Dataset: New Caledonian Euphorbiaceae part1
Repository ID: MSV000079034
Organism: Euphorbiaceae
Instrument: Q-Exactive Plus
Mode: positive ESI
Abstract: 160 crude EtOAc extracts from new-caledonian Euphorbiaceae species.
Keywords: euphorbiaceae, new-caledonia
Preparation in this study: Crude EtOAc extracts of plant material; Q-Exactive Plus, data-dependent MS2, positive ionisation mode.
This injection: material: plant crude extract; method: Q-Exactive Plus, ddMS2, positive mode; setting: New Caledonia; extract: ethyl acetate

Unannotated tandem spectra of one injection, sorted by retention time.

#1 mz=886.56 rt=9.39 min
m/z 459.2156 / 7 | 475.2103 / 9 | 485.2336 / 23 | 503.2444 / 35 | 515.2444 / 32 | 521.2597 / 11 | 531.2393 / 100 | 541.2240 / 9 | 547.2331 / 9 | 548.2408 / 9 | 549.2497 / 24 | 559.2339 / 53 | 591.2601 / 34 | 609.2706 / 13

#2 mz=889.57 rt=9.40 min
m/z 485.2331 / 17 | 486.2396 / 24 | 503.2441 / 22 | 504.2484 / 33 | 515.2437 / 23 | 516.2481 / 34 | 531.2397 / 56 | 532.2427 / 100 | 533.2463 / 31 | 549.2484 / 18 | 550.2535 / 26 | 559.2345 / 27 | 560.2377 / 52 | 592.2637 / 30

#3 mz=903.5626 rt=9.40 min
m/z 493.2662 / 16 | 501.2301 / 13 | 503.2456 / 78 | 504.2492 / 19 | 519.2419 / 14 | 521.2563 / 43 | 537.2507 / 86 | 538.2574 / 98 | 539.2601 / 19 | 547.2345 / 45 | 548.2375 / 16 | 565.2450 / 100 | 566.2477 / 24 | 607.2546 / 25

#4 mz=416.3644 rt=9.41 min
m/z 57.0707 / 5 | 64.0314 / 3 | 71.0861 / 4 | 122.0727 / 3 | 149.0961 / 4 | 150.0676 / 47 | 151.0754 / 100 | 152.0807 / 9 | 163.0754 / 5 | 177.0910 / 11 | 191.1067 / 32 | 192.1099 / 3 | 205.1222 / 4 | 416.3653 / 11

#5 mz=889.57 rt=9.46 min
m/z 485.2328 / 18 | 486.2403 / 24 | 503.2437 / 22 | 504.2473 / 32 | 515.2436 / 24 | 516.2469 / 35 | 531.2391 / 54 | 532.2419 / 100 | 533.2449 / 33 | 550.2532 / 25 | 559.2330 / 23 | 560.2363 / 54 | 591.2595 / 18 | 592.2618 / 30

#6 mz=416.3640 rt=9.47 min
m/z 57.0705 / 7 | 69.0704 / 3 | 71.0860 / 5 | 135.0802 / 4 | 149.0961 / 4 | 150.0675 / 48 | 151.0753 / 100 | 152.0798 / 10 | 163.0755 / 5 | 177.0909 / 11 | 191.1066 / 34 | 192.1103 / 4 | 205.1222 / 3 | 416.3645 / 12

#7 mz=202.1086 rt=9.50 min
m/z 63.8940 / 5 | 63.8977 / 2 | 79.0295 / 5 | 93.0451 / 3 | 95.0607 / 2 | 119.0608 / 3 | 120.0557 / 15 | 121.0631 / 3 | 134.0713 / 4 | 161.0820 / 100 | 162.0871 / 4 | 175.0979 / 3 | 179.0925 / 6 | 202.1090 / 11

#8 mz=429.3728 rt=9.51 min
m/z 57.0706 / 19 | 71.0861 / 16 | 81.0704 / 6 | 85.1017 / 9 | 95.0859 / 7 | 149.0961 / 11 | 163.1117 / 18 | 165.0910 / 100 | 166.0943 / 6 | 175.1117 / 7 | 177.0910 / 14 | 191.1066 / 15 | 205.1222 / 13 | 219.1377 / 6

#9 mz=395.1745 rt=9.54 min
m/z 64.0434 / 10 | 81.0703 / 2 | 95.0855 / 2 | 98.0966 / 100 | 99.1002 / 3 | 182.1535 / 14 | 294.0901 / 3 | 311.1166 / 51 | 312.1201 / 5 | 395.1740 / 3

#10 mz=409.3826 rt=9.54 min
m/z 69.0704 / 17 | 81.0702 / 67 | 95.0857 / 100 | 107.0855 / 18 | 109.1012 / 48 | 121.1011 / 25 | 123.1167 / 28 | 133.1011 / 11 | 135.1167 / 29 | 137.1322 / 89 | 147.1163 / 11 | 149.1322 / 19 | 161.1321 / 10 | 163.1478 / 12

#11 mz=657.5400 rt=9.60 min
m/z 261.1456 / 3 | 263.1599 / 9 | 277.1754 / 13 | 345.2026 / 12 | 345.2401 / 4 | 403.3570 / 6 | 523.4486 / 16 | 541.4601 / 14 | 557.4504 / 6 | 607.5067 / 3 | 625.5161 / 100 | 626.5197 / 22 | 639.5280 / 6 | 657.5406 / 24

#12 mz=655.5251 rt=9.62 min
m/z 175.1086 / 7 | 191.1049 / 8 | 201.1239 / 8 | 229.1192 / 100 | 243.1356 / 11 | 261.1452 / 39 | 311.1959 / 7 | 311.2939 / 34 | 343.1852 / 7 | 495.0215 / 7 | 605.4858 / 27 | 623.4969 / 78 | 624.5032 / 10 | 655.5256 / 10

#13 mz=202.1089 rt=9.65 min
m/z 68.0501 / 3 | 79.0296 / 4 | 93.0453 / 5 | 119.0605 / 3 | 120.0558 / 15 | 121.0633 / 3 | 134.0711 / 3 | 145.1012 / 3 | 159.1169 / 3 | 161.0823 / 100 | 162.0872 / 4 | 175.0975 / 3 | 179.0925 / 6 | 202.1086 / 11

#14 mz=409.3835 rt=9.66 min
m/z 65.9798 / 22 | 69.0704 / 21 | 81.0703 / 60 | 95.0859 / 100 | 107.0857 / 29 | 109.1014 / 62 | 121.1011 / 34 | 123.1169 / 40 | 135.1170 / 34 | 137.1324 / 71 | 147.1169 / 12 | 149.1325 / 19 | 161.1323 / 19 | 163.1476 / 20

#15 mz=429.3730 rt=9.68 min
m/z 57.0705 / 18 | 71.0860 / 14 | 81.0703 / 5 | 85.1016 / 8 | 95.0858 / 5 | 149.0959 / 11 | 163.1115 / 16 | 164.0830 / 9 | 165.0908 / 100 | 175.1114 / 5 | 177.0908 / 13 | 191.1064 / 13 | 205.1220 / 13 | 219.1378 / 6

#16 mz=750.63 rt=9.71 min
m/z 69.0703 / 1 | 81.0705 / 1 | 95.0857 / 2 | 121.1014 / 1 | 135.1175 / 1 | 392.9021 / 1 | 465.3553 / 1 | 479.4986 / 1 | 518.0571 / 1 | 750.6301 / 100

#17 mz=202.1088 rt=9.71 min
m/z 79.0296 / 6 | 93.0452 / 5 | 119.0606 / 3 | 120.0558 / 17 | 121.0644 / 4 | 134.0714 / 3 | 145.1015 / 3 | 159.1167 / 3 | 161.0821 / 100 | 162.0869 / 6 | 175.0978 / 2 | 179.0926 / 5 | 202.1084 / 14

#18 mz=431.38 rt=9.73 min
m/z 57.0705 / 10 | 71.0861 / 7 | 85.1016 / 4 | 149.0959 / 4 | 163.1118 / 5 | 164.0831 / 35 | 165.0909 / 100 | 166.0943 / 30 | 167.0702 / 5 | 177.0909 / 6 | 191.1066 / 5 | 205.1222 / 10 | 206.1259 / 4 | 431.3841 / 5

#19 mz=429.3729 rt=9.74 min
m/z 57.0706 / 18 | 71.0861 / 14 | 85.1016 / 8 | 95.0859 / 6 | 149.0962 / 10 | 163.1116 / 15 | 164.0832 / 10 | 165.0910 / 100 | 166.0943 / 5 | 175.1116 / 6 | 177.0909 / 13 | 191.1066 / 13 | 205.1223 / 13 | 219.1379 / 5

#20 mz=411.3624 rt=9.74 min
m/z 57.0704 / 16 | 69.0704 / 22 | 81.0704 / 80 | 83.0860 / 21 | 95.0861 / 30 | 107.0857 / 17 | 109.1015 / 16 | 135.1168 / 11 | 137.1329 / 11 | 149.1326 / 12 | 157.1011 / 12 | 163.1477 / 14 | 175.1120 / 13 | 411.3617 / 100

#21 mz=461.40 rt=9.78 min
m/z 57.0706 / 17 | 69.0704 / 11 | 164.0832 / 53 | 165.0910 / 100 | 166.0948 / 18 | 176.0833 / 16 | 177.0910 / 20 | 189.0906 / 14 | 203.1066 / 51 | 204.1120 / 23 | 205.1227 / 15 | 217.1222 / 27 | 218.1265 / 9 | 428.3664 / 14

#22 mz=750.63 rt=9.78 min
m/z 81.0704 / 2 | 95.0497 / 1 | 107.0857 / 1 | 137.1487 / 1 | 138.1714 / 1 | 215.1076 / 1 | 499.1869 / 1 | 739.7863 / 1 | 750.6298 / 100

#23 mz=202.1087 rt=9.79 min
m/z 68.0499 / 3 | 79.0297 / 6 | 93.0450 / 5 | 119.0603 / 3 | 120.0559 / 16 | 121.0641 / 4 | 134.0714 / 4 | 145.1008 / 2 | 161.0821 / 100 | 162.0871 / 4 | 175.0971 / 2 | 179.0928 / 5 | 202.1092 / 12

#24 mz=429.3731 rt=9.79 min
m/z 57.0706 / 16 | 71.0861 / 13 | 85.1016 / 6 | 95.0860 / 5 | 149.0961 / 9 | 163.1117 / 14 | 164.0831 / 11 | 165.0910 / 100 | 166.0944 / 5 | 175.1116 / 5 | 177.0910 / 12 | 191.1066 / 12 | 205.1222 / 11 | 219.1375 / 5

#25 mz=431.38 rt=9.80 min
m/z 57.0706 / 11 | 71.0862 / 7 | 85.1016 / 4 | 149.0958 / 4 | 163.1119 / 4 | 164.0832 / 32 | 165.0910 / 100 | 166.0944 / 30 | 167.0704 / 7 | 177.0909 / 5 | 191.1067 / 4 | 205.1223 / 11 | 206.1259 / 5 | 431.3851 / 4

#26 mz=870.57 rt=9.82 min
m/z 459.2176 / 17 | 460.2240 / 6 | 461.2327 / 3 | 492.2516 / 4 | 505.2195 / 3 | 519.2385 / 8 | 520.2430 / 2 | 531.2391 / 6 | 532.2456 / 4 | 533.2547 / 100 | 577.2432 / 3 | 591.2593 / 3 | 592.2678 / 35 | 593.2756 / 100

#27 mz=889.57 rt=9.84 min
m/z 503.2434 / 56 | 504.2475 / 79 | 516.2467 / 33 | 522.2621 / 40 | 531.2387 / 62 | 532.2419 / 91 | 533.2457 / 36 | 549.2477 / 59 | 550.2527 / 100 | 551.2583 / 47 | 560.2366 / 58 | 592.2629 / 58 | 609.2685 / 52 | 610.2729 / 90

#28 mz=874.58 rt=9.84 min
m/z 460.2212 / 13 | 461.2267 / 14 | 462.2319 / 9 | 520.2419 / 6 | 521.2458 / 5 | 533.2549 / 32 | 534.2572 / 88 | 535.2607 / 93 | 536.2635 / 20 | 592.2676 / 5 | 593.2724 / 41 | 594.2770 / 100 | 595.2811 / 99 | 596.2841 / 25

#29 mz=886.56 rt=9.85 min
m/z 475.2113 / 34 | 485.2340 / 16 | 503.2452 / 84 | 515.2451 / 28 | 521.2601 / 36 | 531.2397 / 91 | 547.2339 / 41 | 548.2401 / 30 | 549.2501 / 100 | 550.2574 / 19 | 559.2338 / 53 | 591.2606 / 58 | 608.2626 / 27 | 609.2706 / 83

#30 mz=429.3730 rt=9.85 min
m/z 57.0706 / 17 | 71.0861 / 13 | 81.0704 / 5 | 85.1016 / 8 | 95.0858 / 6 | 149.0959 / 10 | 163.1116 / 13 | 164.0830 / 10 | 165.0909 / 100 | 175.1116 / 5 | 177.0909 / 13 | 191.1066 / 11 | 205.1222 / 13 | 219.1376 / 5
